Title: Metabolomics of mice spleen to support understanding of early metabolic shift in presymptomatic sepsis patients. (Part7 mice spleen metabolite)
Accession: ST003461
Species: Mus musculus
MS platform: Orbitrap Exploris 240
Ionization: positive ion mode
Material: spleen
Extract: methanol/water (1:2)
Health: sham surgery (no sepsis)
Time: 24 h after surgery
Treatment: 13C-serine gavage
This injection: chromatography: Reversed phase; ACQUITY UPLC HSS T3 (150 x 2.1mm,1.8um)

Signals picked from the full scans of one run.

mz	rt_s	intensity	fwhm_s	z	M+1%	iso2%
497.739	371	6.2e5	7	2	50	-
209.138	371	3.3e5	3	-	-	-
150.058	371	2.5e5	5	-	-	-
338.171	371	2.2e5	3	-	-	-
778.434	371	1.5e5	3	3	186	-
710.434	371	1.4e5	3	-	-	-
166.086	372	1.7e6	3	-	-	-
304.187	372	1.1e6	3	-	-	-
326.169	372	1.0e6	3	-	-	-
294.145	372	9.9e5	3	-	-	-
446.232	372	9.4e5	3	2	61	-
259.105	372	8.6e5	3	-	-	-
649.345	372	6.2e5	3	3	87	-
673.370	372	5.4e5	4	-	-	-
374.721	372	5.0e5	3	2	50	-
316.127	372	4.1e5	5	-	-	-
732.875	372	3.6e5	3	-	-	-
488.585	372	3.6e5	3	-	-	-
249.123	372	2.7e5	3	-	-	-
120.081	372	2.3e5	3	-	-	-
906.830	372	2.1e5	3	-	-	-
431.706	373	7.9e5	3	2	59	-
168.099	373	7.7e5	3	-	-	-
704.822	373	5.4e5	3	2	99	-
720.790	373	4.2e5	3	2	78	-
401.203	373	3.7e5	3	-	-	-
402.234	373	3.5e5	2	-	-	-
243.134	373	3.3e5	2	-	-	-
544.298	373	2.3e5	3	-	-	-
424.217	373	2.2e5	3	-	-	-
650.348	373	1.7e5	3	-	-	-
481.197	373	1.5e5	3	-	-	-
800.931	373	1.6e6	3	2	78	-
517.809	373	1.4e6	3	2	58	-
265.122	373	9.7e5	3	-	-	-
599.390	373	7.9e5	3	1	33	-
501.972	373	7.6e5	3	3	90	-
580.302	373	7.5e5	3	2	55	-
596.272	373	5.0e5	3	2	59	-
300.700	373	4.6e5	3	-	-	-
593.345	373	3.5e5	2	-	-	-
143.082	373	3.4e5	3	-	-	-
77.093	373	3.2e5	3	-	-	-
318.166	373	2.4e5	3	-	-	-
472.324	373	2.3e5	3	-	-	-
470.552	373	1.9e5	3	-	-	-
233.150	374	8.7e5	3	-	-	-
561.788	374	7.9e5	2	2	52	-
389.240	374	6.4e5	3	-	-	-
647.397	374	5.0e5	3	3	101	-
392.711	374	4.5e5	3	2	44	-
411.222	374	4.3e5	3	-	-	-
669.303	374	3.3e5	3	-	-	-
867.099	374	2.9e5	3	-	-	-
374.239	374	2.2e5	3	-	-	-
73.147	374	1.9e5	3	-	-	-
357.212	374	1.7e5	9	-	-	-
456.269	374	1.7e5	3	-	-	-
396.706	375	1.1e6	3	2	46	-
463.724	375	5.4e5	3	2	59	-
866.697	375	3.1e5	3	-	-	-
866.898	375	3.0e5	3	-	-	-
333.156	375	2.8e5	3	-	-	-
312.153	375	2.4e5	7	-	-	-
508.225	375	1.5e5	3	-	-	-
737.760	375	1.3e6	3	3	124	-
261.127	375	6.1e5	3	-	-	-
485.772	375	6.1e5	2	-	-	-
553.823	375	5.5e5	3	-	-	-
553.572	375	4.3e5	3	2	107	-
625.788	375	4.3e5	3	-	-	-
650.363	375	3.7e5	3	-	-	-
500.356	375	3.6e5	3	-	-	-
417.528	375	2.8e5	3	-	-	-
560.322	375	2.5e5	3	-	-	-
343.198	375	1.9e5	3	-	-	-
700.070	376	1.6e6	3	3	113	-
185.128	376	1.6e6	3	-	-	-
538.962	376	1.2e6	3	3	94	-
523.293	376	1.1e6	3	2	54	-
295.129	376	1.0e6	3	-	-	-
277.118	376	1.0e6	3	-	-	-
492.780	376	5.9e5	3	-	-	-
239.137	376	4.5e5	3	-	-	-
525.554	376	3.6e5	3	-	-	-
525.305	376	2.9e5	3	-	-	-
157.133	376	2.9e5	3	-	-	-
707.732	376	2.8e5	3	-	-	-
761.440	376	2.8e5	3	3	135	-
384.771	376	2.7e5	3	-	-	-
428.173	376	1.9e5	3	-	-	-
652.747	376	1.7e5	4	-	-	-
718.377	376	1.7e5	5	-	-	-
187.144	376	1.6e5	3	-	-	-
408.686	377	1.1e6	3	-	-	-
762.092	377	9.1e5	3	3	135	-
804.442	377	6.8e5	3	2	86	-
807.940	377	4.9e5	3	2	79	-
246.170	377	4.3e5	3	-	-	-
209.138	377	4.2e5	4	-	-	-
